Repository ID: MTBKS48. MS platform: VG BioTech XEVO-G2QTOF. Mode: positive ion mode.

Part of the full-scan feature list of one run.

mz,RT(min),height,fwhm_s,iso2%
265.179,7.36,4.3e2,1,-
139.990,7.36,4.6e2,1,-
112.019,7.36,6.5e2,2,-
182.987,7.37,4.0e2,2,-
476.282,7.39,4.8e2,3,-
279.093,7.39,3.5e2,1,-
186.953,7.39,4.3e2,1,-
182.987,7.39,3.9e2,3,-
518.329,7.39,8.1e2,1,-
349.237,7.39,3.6e2,1,-
536.334,7.40,3.9e2,2,-
518.320,7.40,1.0e3,2,-
291.193,7.41,5.2e2,1,-
534.329,7.42,4.5e2,1,-
128.952,7.42,3.8e2,2,-
275.202,7.42,4.1e2,1,-
289.181,7.42,6.5e2,5,-
534.319,7.43,3.8e2,4,-
325.239,7.44,3.6e2,1,-
536.328,7.44,4.3e2,1,-
110.020,7.45,6.0e2,1,-
323.220,7.45,4.0e2,2,-
323.225,7.46,4.6e2,1,-
169.977,7.47,6.2e2,6,-
292.198,7.47,5.1e2,1,-
273.183,7.47,4.3e2,1,-
273.187,7.49,7.1e2,4,-
309.206,7.49,4.9e2,2,-
292.197,7.50,8.8e2,1,-
139.987,7.50,4.1e2,2,-
313.277,7.50,3.6e2,1,-
273.182,7.51,5.0e2,2,-
313.273,7.52,3.6e2,1,-
492.275,7.52,5.8e2,2,-
186.957,7.53,5.6e2,3,-
139.990,7.54,4.6e2,1,-
313.276,7.54,3.7e2,1,-
292.199,7.54,4.8e2,1,-
535.324,7.54,5.4e2,1,-
182.984,7.54,3.5e2,2,-
112.018,7.55,9.0e2,2,-
90.507,7.55,3.9e2,1,-
535.315,7.55,3.9e2,1,-
154.990,7.55,3.8e2,2,-
186.956,7.56,6.4e2,5,-
139.991,7.57,5.1e2,1,-
289.180,7.57,5.0e2,3,-
325.245,7.59,3.9e2,1,-
116.071,7.60,3.5e2,1,-
233.192,7.60,6.6e2,1,-
291.199,7.60,4.1e2,0,-
128.952,7.60,3.6e2,2,-
534.316,7.61,4.7e2,2,-
184.987,7.61,3.9e2,1,-
469.282,7.61,5.6e2,2,-
289.183,7.61,4.9e2,1,-
313.272,7.61,4.7e2,2,-
233.190,7.63,5.8e2,2,-
229.160,7.63,4.2e2,2,-
289.176,7.63,3.6e2,1,-
219.175,7.63,7.4e2,3,-
184.982,7.64,3.5e2,0,-
112.022,7.64,4.1e2,1,-
110.022,7.66,4.9e2,1,-
321.206,7.66,3.9e2,2,-
266.182,7.66,6.5e2,1,-
182.985,7.67,4.3e2,3,-
313.279,7.67,3.6e2,1,-
182.983,7.68,4.6e2,1,-
186.958,7.69,4.4e2,3,-
293.224,7.71,6.9e2,1,-
139.989,7.72,5.8e2,2,-
169.982,7.73,4.0e2,1,-
90.511,7.73,3.5e2,1,-
552.335,7.73,3.5e2,2,-
293.219,7.73,5.4e2,1,-
184.986,7.73,3.8e2,7,-
186.959,7.73,4.0e2,2,-
491.296,7.74,1.0e3,3,-
275.201,7.74,5.6e2,2,-
313.277,7.76,3.7e2,2,-
210.063,7.77,9.1e2,1,-
291.199,7.77,4.1e2,1,-
233.195,7.78,4.3e2,2,-
325.238,7.79,6.2e2,4,-
186.957,7.82,5.6e2,6,-
275.204,7.83,5.4e2,5,-
110.021,7.84,6.8e2,1,-
275.204,7.85,4.9e2,1,-
275.202,7.87,5.3e2,2,-
448.245,7.87,4.0e2,3,-
169.977,7.88,4.4e2,2,-
154.991,7.88,4.2e2,2,-
90.508,7.89,3.5e2,0,-
139.991,7.90,5.3e2,1,-
491.296,7.91,7.6e2,3,-
186.958,7.92,4.2e2,2,-
491.301,7.92,1.0e3,1,-
112.021,7.92,5.4e2,1,-
110.020,7.93,5.2e2,3,-
491.292,7.93,6.1e2,1,-
293.211,7.94,5.8e2,3,-
350.240,7.95,3.7e2,1,-
293.208,7.95,3.6e2,1,-
182.987,7.96,3.9e2,1,-
186.957,7.96,4.4e2,2,-
350.246,7.96,3.6e2,1,-
139.985,7.97,4.0e2,2,-
275.202,7.99,4.9e2,3,-
112.018,7.99,6.9e2,9,-
293.211,7.99,4.0e2,1,-
154.990,8.00,3.6e2,1,-
128.952,8.01,3.5e2,1,-
111.523,8.01,4.2e2,1,-
429.214,8.01,4.2e2,2,-
323.224,8.02,5.3e2,1,-
184.988,8.02,3.6e2,2,-
186.956,8.03,5.5e2,3,-
275.199,8.04,6.4e2,1,-
323.221,8.04,5.3e2,1,-
293.213,8.07,5.2e2,3,-
293.208,8.07,4.3e2,2,-
195.139,8.07,3.8e2,1,-
184.985,8.07,4.0e2,4,-
275.202,8.08,1.0e3,4,-
194.118,8.09,8.4e2,3,-
367.248,8.09,8.4e2,4,-
116.071,8.09,4.0e2,1,-
353.268,8.10,3.7e2,6,-
112.018,8.11,9.4e2,4,-
233.191,8.13,8.3e2,2,-
169.977,8.13,4.4e2,3,-
233.189,8.13,6.6e2,1,-
275.204,8.13,5.8e2,1,-
249.185,8.14,7.9e2,5,-
141.986,8.15,4.4e2,1,-
182.985,8.15,4.1e2,1,-
184.985,8.15,3.7e2,1,-
349.241,8.16,3.6e2,1,-
279.094,8.16,3.9e2,3,-
186.959,8.16,4.6e2,1,-
158.962,8.17,7.8e2,7,-
275.198,8.18,4.4e2,2,-
139.986,8.20,5.0e2,2,-
182.988,8.21,3.5e2,1,-
275.204,8.21,3.8e2,1,-
112.018,8.22,8.0e2,5,-
169.979,8.23,3.9e2,1,-
186.958,8.23,4.4e2,3,-
154.993,8.23,3.6e2,1,-
291.196,8.25,3.6e2,2,-
184.985,8.29,4.3e2,3,-
186.955,8.29,4.1e2,1,-
110.020,8.30,6.2e2,2,-
184.989,8.30,4.2e2,3,-
469.280,8.34,5.9e2,3,-
130.049,8.34,3.7e2,1,-
525.251,8.35,3.8e2,3,-
112.018,8.35,7.3e2,2,-
139.988,8.35,6.3e2,2,-
184.984,8.35,3.6e2,2,-
186.958,8.36,3.9e2,1,-
215.181,8.36,7.6e2,5,-
295.231,8.37,4.1e2,1,-
111.521,8.37,3.9e2,0,-
351.255,8.38,4.7e2,1,-
295.224,8.38,4.4e2,1,-
276.206,8.38,3.9e2,1,-
307.227,8.39,4.4e2,1,-
351.251,8.39,4.6e2,2,-
295.227,8.39,3.7e2,1,-
276.201,8.39,3.9e2,1,-
90.507,8.40,5.0e2,1,-
182.983,8.40,3.6e2,1,-
158.961,8.40,7.5e2,9,-
184.988,8.42,5.0e2,2,-
351.253,8.43,5.1e2,1,-
291.195,8.43,5.1e2,1,-
169.976,8.44,4.0e2,2,-
110.018,8.47,4.1e2,1,-
184.984,8.47,4.0e2,0,-
351.254,8.49,4.6e2,2,-
90.508,8.49,3.9e2,1,-
354.277,8.49,3.8e2,1,-
186.955,8.50,3.5e2,2,-
354.272,8.50,9.5e2,3,-
335.259,8.50,8.4e2,1,-
351.250,8.51,5.1e2,1,-
243.209,8.51,5.3e2,1,-
110.020,8.51,4.2e2,1,-
233.189,8.52,4.6e2,2,-
351.256,8.52,5.4e2,1,-
497.312,8.52,8.4e2,3,-
243.212,8.53,5.2e2,2,-
184.985,8.53,4.4e2,2,-
659.366,8.53,4.1e2,5,-
325.240,8.53,5.3e2,4,-
367.153,8.53,4.4e2,2,-
139.987,8.54,6.4e2,1,-
233.193,8.55,3.9e2,2,-
354.272,8.55,9.5e2,1,-
497.305,8.56,6.1e2,1,-
139.987,8.57,7.9e2,1,-
112.018,8.60,8.6e2,3,-
279.099,8.60,4.8e2,1,-
476.282,8.60,9.9e2,1,-
364.324,8.61,5.6e2,1,-
335.258,8.61,1.0e3,5,-
112.017,8.62,7.8e2,1,-
613.412,8.62,8.2e2,2,-
186.957,8.62,4.4e2,1,-
364.314,8.62,3.7e2,1,-
184.074,8.64,5.8e2,2,-
90.508,8.64,3.5e2,1,-
184.985,8.64,5.5e2,1,-
476.270,8.65,4.9e2,1,-
141.984,8.65,3.7e2,2,-
476.290,8.66,4.1e2,1,-
110.020,8.66,4.7e2,2,-
520.331,8.67,7.0e2,2,-
364.320,8.67,3.8e2,1,-
111.522,8.68,4.0e2,1,-
158.960,8.69,4.1e2,1,-
111.522,8.70,4.0e2,1,-
186.956,8.70,3.8e2,1,-
291.199,8.71,5.6e2,1,-
90.507,8.71,4.0e2,1,-
261.224,8.72,6.8e2,1,-
335.252,8.72,3.8e2,1,-
294.212,8.73,4.0e2,1,-
294.217,8.73,9.5e2,0,-
291.195,8.73,4.8e2,2,-
261.221,8.74,9.7e2,2,-
116.072,8.75,3.9e2,1,-
182.985,8.75,3.9e2,1,-
257.190,8.76,9.9e2,2,-
110.022,8.77,4.2e2,3,-
354.269,8.77,6.6e2,3,-
349.130,8.77,5.1e2,2,-
277.207,8.77,4.6e2,2,-
477.284,8.77,7.5e2,1,-
468.311,8.78,6.6e2,3,-
335.258,8.78,5.5e2,1,-
354.275,8.78,4.8e2,1,-
184.984,8.79,5.5e2,4,-
90.508,8.79,4.1e2,3,-
458.266,8.80,5.6e2,1,-
315.195,8.80,3.9e2,1,-
257.190,8.80,7.5e2,2,-
458.259,8.80,6.1e2,1,-
349.132,8.81,4.0e2,2,-
468.309,8.81,5.2e2,2,-
458.268,8.81,6.7e2,1,-
412.201,8.81,3.7e2,1,-
412.215,8.82,5.2e2,1,-
458.273,8.82,6.6e2,1,-
335.255,8.83,4.8e2,4,-
110.020,8.83,3.9e2,2,-
295.231,8.83,4.0e2,3,-
116.071,8.83,3.6e2,2,-
295.224,8.83,3.7e2,4,-
277.217,8.85,5.5e2,4,-
412.209,8.86,8.5e2,5,-
458.264,8.86,6.1e2,2,-
286.621,8.86,4.1e2,2,-
184.983,8.87,4.5e2,1,-
158.962,8.87,5.1e2,1,-
500.309,8.88,3.6e2,1,-
277.215,8.88,4.6e2,1,-
184.074,8.89,4.0e2,1,-
521.325,8.90,4.0e2,1,-
412.204,8.90,6.0e2,1,-
184.983,8.91,4.0e2,3,-
277.213,8.91,3.8e2,1,-
412.214,8.91,4.6e2,1,-
293.208,8.91,4.1e2,1,-
412.207,8.92,3.6e2,1,-
184.989,8.92,4.5e2,1,-
139.986,8.92,6.0e2,1,-
277.217,8.93,5.1e2,1,-
110.020,8.93,4.3e2,2,-
293.218,8.93,4.5e2,1,-
275.199,8.94,7.9e2,4,-
110.021,8.96,4.5e2,1,-
184.988,8.97,3.7e2,1,-
184.985,8.97,5.0e2,3,-
141.984,8.98,3.6e2,4,-
293.214,8.98,3.6e2,2,-
184.986,9.01,5.0e2,4,-
141.986,9.01,4.2e2,1,-
90.508,9.02,4.1e2,1,-
279.095,9.03,4.3e2,1,-
110.020,9.04,4.5e2,2,-
184.989,9.06,5.4e2,1,-
278.223,9.06,4.4e2,1,-
110.017,9.06,4.0e2,1,-
614.413,9.08,7.0e2,2,-
158.962,9.09,4.4e2,5,-
223.988,9.09,3.8e2,1,-
775.459,9.09,4.1e2,1,-
335.260,9.10,4.1e2,3,-
614.411,9.10,8.3e2,1,-
141.983,9.10,4.9e2,2,-
494.322,9.10,4.4e2,1,-
111.521,9.10,4.0e2,1,-
351.244,9.10,5.9e2,1,-
110.020,9.10,4.0e2,1,-
351.251,9.11,1.0e3,1,-
615.416,9.11,3.8e2,1,-
775.458,9.12,6.6e2,1,-
278.219,9.12,7.1e2,5,-
141.984,9.13,3.7e2,2,-
775.473,9.13,3.9e2,1,-
494.326,9.14,4.9e2,1,-
614.407,9.14,6.4e2,1,-
335.257,9.14,3.7e2,1,-
352.255,9.14,4.4e2,3,-
278.223,9.15,7.0e2,1,-
158.959,9.15,3.7e2,1,-
494.319,9.15,4.9e2,2,-
259.210,9.15,3.8e2,0,-
613.420,9.15,7.7e2,1,-
90.508,9.15,5.6e2,1,-
423.277,9.15,6.5e2,3,-
90.507,9.17,5.5e2,0,-
184.985,9.18,4.8e2,3,-
112.020,9.18,9.1e2,1,-
494.329,9.18,4.8e2,1,-
278.223,9.19,4.6e2,1,-
494.325,9.21,5.9e2,1,-
158.960,9.22,4.0e2,2,-
479.297,9.22,5.3e2,2,-
279.094,9.24,3.5e2,1,-
522.346,9.26,4.3e2,1,-
184.072,9.27,4.9e2,2,-
141.982,9.27,3.7e2,3,-
479.292,9.27,6.4e2,3,-
200.201,9.27,4.7e2,3,-
184.986,9.28,5.7e2,2,-
110.020,9.28,4.3e2,3,-
478.309,9.28,4.4e2,1,-
452.244,9.28,3.7e2,1,-
522.339,9.29,4.9e2,1,-
184.983,9.30,3.8e2,1,-
219.172,9.31,4.0e2,2,-
219.174,9.32,5.9e2,1,-
90.508,9.32,4.3e2,1,-
184.981,9.32,3.5e2,1,-
353.275,9.35,6.9e2,2,-
158.961,9.37,4.4e2,2,-
293.213,9.37,3.6e2,3,-
184.986,9.38,6.9e2,6,-
482.324,9.39,9.4e2,3,-
116.070,9.39,3.8e2,2,-
353.269,9.39,5.3e2,2,-
141.983,9.40,3.8e2,4,-
482.322,9.42,7.1e2,3,-
110.019,9.42,4.5e2,1,-
184.984,9.43,6.3e2,3,-
293.209,9.43,4.9e2,1,-
337.271,9.44,5.9e2,1,-
342.335,9.44,5.2e2,1,-
90.506,9.44,3.8e2,2,-
460.282,9.44,8.8e2,5,-
337.276,9.44,6.4e2,2,-
276.206,9.44,3.8e2,1,-
140.996,9.45,3.5e2,1,-
342.339,9.45,9.6e2,2,-
327.076,9.46,3.8e2,1,-
523.355,9.46,3.9e2,1,-
461.282,9.46,3.5e2,1,-
412.204,9.47,5.9e2,1,-
184.987,9.47,5.2e2,2,-
293.212,9.47,6.4e2,2,-
342.335,9.47,5.7e2,3,-
337.276,9.47,4.3e2,1,-
111.521,9.48,3.9e2,3,-
158.962,9.48,4.0e2,1,-
184.071,9.48,3.6e2,1,-
240.103,9.49,4.3e2,1,-
502.336,9.49,3.8e2,0,-
90.507,9.49,3.8e2,1,-
337.273,9.50,6.7e2,2,-
240.098,9.50,4.4e2,1,-
412.210,9.51,8.2e2,4,-
184.073,9.51,3.8e2,1,-
240.102,9.51,3.9e2,0,-
412.209,9.52,6.2e2,2,-
288.634,9.52,3.8e2,2,-
279.094,9.54,3.9e2,1,-
412.202,9.55,3.9e2,1,-
353.272,9.55,4.1e2,2,-
90.507,9.55,3.9e2,1,-
275.204,9.56,4.2e2,2,-
110.021,9.56,4.1e2,1,-
279.238,9.57,3.7e2,1,-
184.986,9.57,7.1e2,3,-
353.268,9.57,4.7e2,1,-
130.050,9.57,4.4e2,1,-
331.281,9.58,5.9e2,1,-
